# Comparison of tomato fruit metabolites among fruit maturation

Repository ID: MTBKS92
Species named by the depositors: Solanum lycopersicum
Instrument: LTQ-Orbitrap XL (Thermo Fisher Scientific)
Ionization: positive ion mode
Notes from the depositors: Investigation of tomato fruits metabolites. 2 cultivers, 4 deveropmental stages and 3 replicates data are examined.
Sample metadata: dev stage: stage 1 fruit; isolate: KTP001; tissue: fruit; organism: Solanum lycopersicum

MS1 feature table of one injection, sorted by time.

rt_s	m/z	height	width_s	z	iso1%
1503	577.959	3.5e4	9	-	-
1505	570.302	7.4e4	12	2	61
1505	205.143	4.9e4	23	-	-
1507	388.175	1.7e5	12	1	25
1507	474.358	6.5e4	14	1	41
1507	1122.570	6.3e4	11	1	47
1507	578.019	3.6e4	15	-	-
1507	257.081	3.6e4	11	-	-
1509	555.296	8.8e4	12	-	-
1512	114.727	8.1e4	11	-	-
1512	435.746	6.9e4	11	-	-
1512	259.081	5.8e4	9	-	-
1512	738.442	4.6e4	9	-	-
1512	114.838	3.9e4	9	-	-
1512	348.202	3.9e4	55	-	-
1512	578.286	3.7e4	9	-	-
1512	578.196	3.0e4	8	-	-
1513	369.725	5.3e4	9	-	-
1513	527.763	4.7e4	15	2	79
1513	578.036	4.0e4	29	-	-
1513	870.484	3.5e4	11	-	-
1515	578.052	3.3e4	20	-	-
1518	199.202	5.2e4	7	-	-
1518	109.101	4.0e4	91	-	-
1518	578.101	3.0e4	11	-	-
1520	248.113	3.0e4	7	-	-
1522	818.413	9.0e4	22	-	-
1522	371.316	7.3e4	1030	-	-
1522	1118.723	6.7e4	44	-	-
1522	834.909	3.5e4	7	-	-
1522	608.267	3.4e4	20	-	-
1522	534.937	3.1e4	10	-	-
1523	811.919	5.4e4	18	-	-
1523	392.288	5.1e4	71	-	-
1523	107.070	3.3e4	12	-	-
1523	577.962	3.3e4	20	-	-
1525	327.061	9.5e4	17	-	-
1525	190.074	5.0e4	6	-	-
1525	198.407	4.8e4	13	-	-
1525	577.983	4.1e4	26	-	-
1525	577.949	3.8e4	17	-	-
1525	578.091	3.7e4	32	-	-
1525	245.138	3.7e4	35	-	-
1525	1102.699	3.6e4	69	-	-
1526	199.199	1.0e5	22	-	-
1526	327.074	8.3e4	15	-	-
1526	199.197	6.3e4	16	-	-
1526	190.064	5.6e4	22	-	-
1526	271.154	5.1e4	60	-	-
1526	190.053	5.1e4	21	-	-
1526	190.042	4.9e4	21	-	-
1526	190.033	4.8e4	16	-	-
1526	190.082	4.4e4	20	-	-
1526	190.025	4.0e4	17	-	-
1526	190.096	3.3e4	20	-	-
1526	285.170	3.2e4	118	-	-
1526	171.138	3.0e4	39	-	-
1526	198.403	3.0e4	61	-	-
1528	223.060	7.3e4	13	-	-
1528	578.216	5.8e4	10	-	-
1528	190.047	4.5e4	19	-	-
1528	421.134	4.1e4	14	-	-
1528	199.210	3.6e4	20	-	-
1528	578.300	3.4e4	8	-	-
1529	384.730	2.0e5	8	2	42
1529	619.208	1.7e5	11	1	26
1529	318.709	1.6e5	8	-	-
1529	568.304	1.5e5	10	2	59
1529	481.263	1.5e5	8	-	-
1529	480.762	1.4e5	11	1	28
1529	588.759	1.3e5	8	2	55
1529	377.507	1.3e5	10	3	38
1529	573.742	1.1e5	7	2	65
1529	818.914	1.1e5	7	-	-
1529	1093.061	1.0e5	7	-	-
1529	289.092	9.5e4	13	-	-
1529	121.619	7.6e4	7	-	-
1529	578.181	7.6e4	14	-	-
1529	768.453	7.4e4	11	1	69
1529	199.194	6.9e4	5	-	-
1529	528.244	6.3e4	13	-	-
1529	159.103	6.1e4	8	-	-
1529	190.069	6.1e4	21	-	-
1529	1101.696	6.0e4	81	-	-
1529	578.157	5.5e4	24	-	-
1529	190.050	5.4e4	22	-	-
1529	190.058	5.4e4	22	-	-
1529	190.039	5.3e4	17	-	-
1529	190.072	5.1e4	22	-	-
1529	382.831	5.1e4	7	3	41
1529	190.076	5.0e4	21	-	-
1529	190.086	4.6e4	16	-	-
1529	190.054	4.4e4	39	-	-
1529	568.765	4.1e4	11	-	-
1529	190.029	4.1e4	17	-	-
1529	190.090	3.7e4	19	-	-
1529	565.761	3.7e4	7	-	-
1529	190.093	3.5e4	22	-	-
1529	190.100	3.4e4	22	-	-
1529	558.762	3.2e4	7	-	-
1529	235.188	3.2e4	18	-	-
1529	190.019	3.2e4	17	-	-
1529	277.092	3.2e4	11	-	-
1529	793.625	3.0e4	13	-	-
1529	273.140	3.0e4	7	-	-
1530	960.517	8.0e4	11	1	68
1530	133.050	7.4e4	11	-	-
1530	576.378	6.7e4	16	-	-
1530	271.081	6.1e4	13	-	-
1530	578.063	6.1e4	19	-	-
1530	578.143	5.1e4	8	-	-
1530	578.125	4.8e4	24	-	-
1530	190.036	4.7e4	19	-	-
1530	190.045	4.4e4	24	-	-
1530	578.103	4.3e4	15	-	-
1532	577.996	6.2e4	19	-	-
1532	327.069	5.1e4	19	-	-
1532	199.203	4.8e4	11	-	-
1532	578.027	3.5e4	8	-	-
1533	199.201	6.0e4	8	-	-
1533	195.138	3.3e4	86	-	-
1534	555.815	4.8e4	13	-	-
1536	578.243	3.6e4	7	-	-
1536	374.254	3.5e4	25	-	-
1536	138.091	3.4e4	22	-	-
1536	177.034	3.2e4	28	-	-
1536	380.228	3.2e4	58	-	-
1537	1098.570	8.3e4	13	1	74
1537	327.055	6.1e4	13	-	-
1537	542.302	4.8e4	13	-	-
1537	451.759	2.9e4	9	-	-
1539	1063.533	9.3e4	13	-	-
1539	215.128	4.2e4	45	-	-
1539	578.082	3.6e4	17	-	-
1540	254.102	3.3e4	48	-	-
1542	236.178	3.3e4	39	-	-
1542	274.201	3.3e4	19	-	-
1546	404.264	3.6e4	33	-	-
1548	230.175	7.4e4	16	-	-
1548	350.217	4.9e4	28	-	-
1548	560.307	4.9e4	13	-	-
1548	212.164	4.6e4	17	-	-
1548	448.290	3.0e4	11	-	-
1549	235.176	4.9e4	16	-	-
1553	525.269	6.4e4	13	-	-
1553	327.072	5.6e4	6	-	-
1553	390.249	3.7e4	67	-	-
1553	327.065	3.7e4	18	-	-
1553	360.238	3.1e4	26	-	-
1554	577.764	7.2e4	13	-	-
1554	137.096	5.9e4	44	-	-
1554	111.080	4.2e4	204	-	-
1554	257.138	3.9e4	139	-	-
1554	641.270	3.9e4	27	-	-
1554	378.045	3.7e4	30	-	-
1554	241.143	3.6e4	75	-	-
1554	231.123	3.4e4	21	-	-
1554	457.028	3.3e4	11	-	-
1554	253.143	3.2e4	16	-	-
1555	327.058	1.2e5	6	-	-
1555	578.033	7.4e4	7	-	-
1555	190.027	4.7e4	15	-	-
1555	198.416	4.4e4	13	-	-
1555	578.002	4.4e4	12	-	-
1555	121.101	3.4e4	29	-	-
1555	290.160	3.3e4	37	-	-
1556	559.756	1.6e5	12	2	62
1556	545.241	1.1e5	10	2	36
1556	577.881	1.0e5	6	-	-
1556	818.914	7.8e4	19	2	51
1556	277.092	6.7e4	13	-	-
1556	199.198	6.6e4	27	-	-
1556	578.465	6.2e4	11	-	-
1556	811.919	6.0e4	19	-	-
1556	536.758	5.3e4	12	-	-
1556	239.128	4.6e4	9	-	-
1556	577.625	4.0e4	8	-	-
1556	578.323	3.9e4	13	-	-
1556	363.830	3.8e4	8	-	-
1556	190.105	3.1e4	18	-	-
1556	199.215	2.9e4	11	-	-
1558	1034.592	2.1e5	6	1	52
1558	1034.498	1.4e5	13	1	58
1558	327.042	1.1e5	6	-	-
1558	577.614	1.0e5	11	-	-
1558	271.081	9.5e4	12	-	-
1558	1035.502	8.6e4	9	-	-
1558	199.205	8.4e4	31	-	-
1558	190.052	8.3e4	22	-	-
1558	577.680	8.0e4	5	-	-
1558	421.134	7.2e4	10	-	-
1558	577.524	6.9e4	11	3	109
1558	1034.630	6.7e4	13	-	-
1558	577.703	5.8e4	9	3	140
1558	680.034	5.6e4	22	-	-
1558	190.090	5.1e4	19	-	-
1558	577.728	4.2e4	8	-	-
1558	437.243	4.0e4	8	-	-
1558	796.815	3.6e4	24	-	-
1558	579.376	3.4e4	9	-	-
1559	223.060	1.4e5	9	-	-
1559	358.171	1.4e5	12	3	63
1559	289.092	1.4e5	12	-	-
1559	133.050	1.3e5	12	-	-
1559	144.601	1.1e5	12	-	-
1559	190.067	7.6e4	21	-	-
1559	561.314	6.2e4	21	-	-
1559	190.030	5.8e4	19	-	-
1559	539.762	4.6e4	11	-	-
1559	131.574	4.6e4	9	-	-
1559	198.410	4.2e4	18	-	-
1559	217.071	3.4e4	13	-	-
1559	793.632	3.1e4	29	-	-
1559	583.328	3.0e4	10	-	-
1560	539.301	2.1e5	12	2	67
1560	115.174	1.9e5	10	-	-
1560	1035.056	1.8e5	9	-	-
1560	710.447	1.7e5	12	1	54
1560	327.037	1.7e5	5	-	-
1560	544.740	1.4e5	12	1	26
1560	199.203	1.4e5	17	-	-
1560	190.056	9.2e4	16	-	-
1560	190.059	9.0e4	21	-	-
1560	190.049	8.3e4	17	-	-
1560	190.071	8.2e4	19	-	-
1560	258.639	8.2e4	10	-	-
1560	472.246	8.0e4	21	-	-
1560	199.200	7.9e4	22	-	-
1560	190.063	7.6e4	21	-	-
1560	190.075	7.4e4	21	-	-
1560	190.041	7.3e4	19	-	-
1560	190.079	7.2e4	21	-	-
1560	190.037	6.9e4	21	-	-
1560	190.045	6.9e4	22	-	-
1560	190.034	6.7e4	17	-	-
1560	577.896	6.6e4	13	-	-
1560	190.086	6.2e4	22	-	-
1560	190.093	6.0e4	24	-	-
1560	190.025	5.8e4	17	-	-
1560	190.082	5.7e4	19	-	-
1560	392.228	5.5e4	14	-	-
1560	190.098	5.2e4	17	-	-
1560	658.118	5.1e4	8	-	-
1560	577.940	4.9e4	23	-	-
1560	577.926	4.9e4	15	3	105
1560	199.208	4.8e4	16	-	-
1560	190.022	4.8e4	19	-	-
1560	578.103	4.7e4	8	-	-
1560	346.956	4.6e4	19	-	-
1560	190.019	4.5e4	21	-	-
1560	363.495	4.3e4	10	-	-
1560	199.212	4.1e4	18	-	-
1560	190.101	4.1e4	24	-	-
1560	201.112	3.8e4	197	-	-
1560	199.217	3.8e4	24	-	-
1560	190.015	3.7e4	21	-	-
1560	190.109	3.4e4	15	-	-
1560	109.028	3.3e4	18	-	-
1560	199.284	3.3e4	13	-	-
1560	198.421	3.3e4	13	-	-
1560	626.279	3.3e4	21	-	-
1560	199.221	2.9e4	26	-	-
1560	190.114	2.9e4	19	-	-
1562	1067.576	1.7e5	8	2	177
1562	818.413	8.0e4	13	-	-
1562	541.813	7.7e4	15	-	-
1562	578.291	7.0e4	9	-	-
1562	198.408	5.6e4	13	-	-
1562	578.074	4.6e4	16	-	-
1562	578.203	4.4e4	11	-	-
1562	352.846	4.1e4	13	-	-
1562	529.759	3.5e4	15	-	-
1562	474.181	2.9e4	8	-	-
1563	123.080	1.3e5	893	-	-
1563	1059.055	6.8e4	12	2	113
1563	578.183	6.1e4	11	-	-
1563	578.091	5.7e4	18	-	-
1563	578.215	5.2e4	12	-	-
1563	577.990	5.1e4	12	3	163
1563	577.980	4.9e4	16	-	-
1563	545.256	4.6e4	14	-	-
1563	578.056	4.6e4	11	-	-
1563	457.171	3.6e4	12	-	-
1563	322.186	3.2e4	33	-	-
1564	578.387	2.1e5	7	-	-
1564	578.428	1.9e5	9	1	33
1564	561.256	1.2e5	10	-	-
1564	295.110	9.3e4	13	-	-
1564	560.739	7.4e4	10	-	-
1564	578.474	6.4e4	12	-	-
1564	235.175	4.5e4	28	-	-
1564	304.175	4.0e4	184	-	-
1566	327.044	1.0e5	7	-	-
1566	1066.051	6.2e4	9	-	-
1566	900.495	4.5e4	12	-	-
1566	578.114	4.4e4	9	-	-
1566	577.919	4.4e4	12	-	-
1566	1082.574	4.1e4	9	1	50
1566	416.338	4.0e4	11	-	-
1566	575.254	3.9e4	7	-	-
1566	287.149	3.9e4	45	-	-
1566	262.165	3.9e4	28	-	-
1566	121.122	3.8e4	17	-	-
1566	273.133	3.5e4	10	-	-
1567	1074.061	1.3e5	10	2	105
1567	1092.558	1.1e5	12	1	50
1567	118.506	1.1e5	10	-	-
1567	122.288	9.7e4	10	-	-
1567	199.180	9.1e4	286	-	-
1567	625.276	7.5e4	34	-	-
1567	577.905	6.6e4	7	-	-
1567	577.743	6.0e4	6	-	-
1567	122.399	4.8e4	11	-	-
1567	577.830	4.7e4	11	-	-
1567	348.202	3.5e4	238	-	-
1567	285.170	3.4e4	37	-	-
1567	417.341	2.9e4	9	-	-
1567	107.070	2.9e4	23	-	-
1569	560.237	1.2e5	11	-	-
1569	555.296	1.0e5	10	2	55
1569	561.758	7.3e4	14	-	-
1569	113.060	5.5e4	64	-	-
1569	1119.726	5.1e4	40	-	-
1569	577.719	3.9e4	9	-	-
1569	577.842	3.3e4	54	-	-
1570	334.186	4.2e4	26	-	-
1570	213.112	3.7e4	60	-	-
1572	109.065	3.4e4	101	-	-
1572	273.170	3.2e4	201	-	-
1572	231.123	3.0e4	17	-	-
1573	139.075	4.0e4	201	-	-
1575	577.777	4.1e4	8	-	-
1575	125.096	3.6e4	38	-	-
1575	1032.538	3.1e4	8	-	-
1584	235.175	5.1e4	28	-	-
1584	235.188	4.6e4	25	-	-
1586	362.217	5.8e4	325	-	-
1588	578.071	3.4e4	15	-	-
1589	199.208	6.4e4	22	-	-
1589	577.764	4.1e4	24	-	-
1589	187.097	3.2e4	282	-	-
1593	1004.543	6.4e4	11	1	44
1593	199.210	5.2e4	13	-	-
1593	316.212	3.9e4	75	-	-
1595	523.254	1.1e5	13	1	31
1595	275.200	6.9e4	11	-	-
1595	171.102	6.4e4	271	-	-
1597	172.153	4.5e4	281	-	-
1597	577.985	3.2e4	6	-	-
1597	578.021	3.0e4	20	-	-
1599	216.196	9.0e4	13	-	-
1599	195.123	3.9e4	203	-	-
1604	122.096	1.7e5	3339	-	-
1604	163.133	1.1e5	243	-	-
1604	327.062	3.9e4	7	-	-
1606	807.345	6.8e4	11	1	41
1606	199.208	5.8e4	15	-	-
1610	232.154	3.1e4	69	-	-
1612	102.128	5.2e4	131	-	-
1612	352.233	4.7e4	294	-	-
1612	146.081	4.3e4	104	-	-
1612	235.190	3.4e4	30	-	-
1612	235.188	3.1e4	9	-	-
1612	235.172	3.1e4	11	-	-
1612	178.036	2.9e4	91	-	-
1614	334.222	5.8e4	236	-	-
1614	327.045	5.5e4	8	-	-
1614	197.117	4.4e4	255	-	-
1614	903.495	4.2e4	11	1	59
1614	578.000	3.6e4	21	-	-
1616	199.210	5.4e4	34	-	-
1616	404.264	4.9e4	113	-	-
1616	246.170	4.4e4	64	-	-
1616	327.041	4.1e4	15	-	-
1617	155.107	7.3e4	272	-	-
1617	199.209	5.1e4	13	-	-
1617	274.201	4.9e4	68	1	24
1619	392.264	3.8e4	79	-	-
1621	235.176	4.9e4	49	-	-
1621	274.165	3.7e4	308	-	-
1621	180.087	2.9e4	71	-	-
1623	577.704	3.8e4	15	-	-
1627	332.207	5.6e4	153	-	-
1627	348.238	3.8e4	91	-	-
1629	115.075	5.6e4	130	-	-
1632	577.821	3.6e4	15	-	-
1636	199.211	6.4e4	40	-	-
1636	661.287	3.6e4	11	-	-
1638	577.959	3.4e4	8	-	-
1638	578.022	3.3e4	24	-	-
1640	235.185	6.1e4	23	-	-
1642	577.887	3.7e4	38	-	-
1642	304.212	2.9e4	104	-	-
1644	523.254	1.9e5	11	1	31
1644	275.200	1.2e5	13	1	23
1644	558.291	1.1e5	11	1	25
1644	318.191	6.4e4	326	-	-
1644	436.342	5.4e4	234	1	30
1646	541.264	1.6e5	13	1	28
1657	273.076	8.7e4	13	1	21
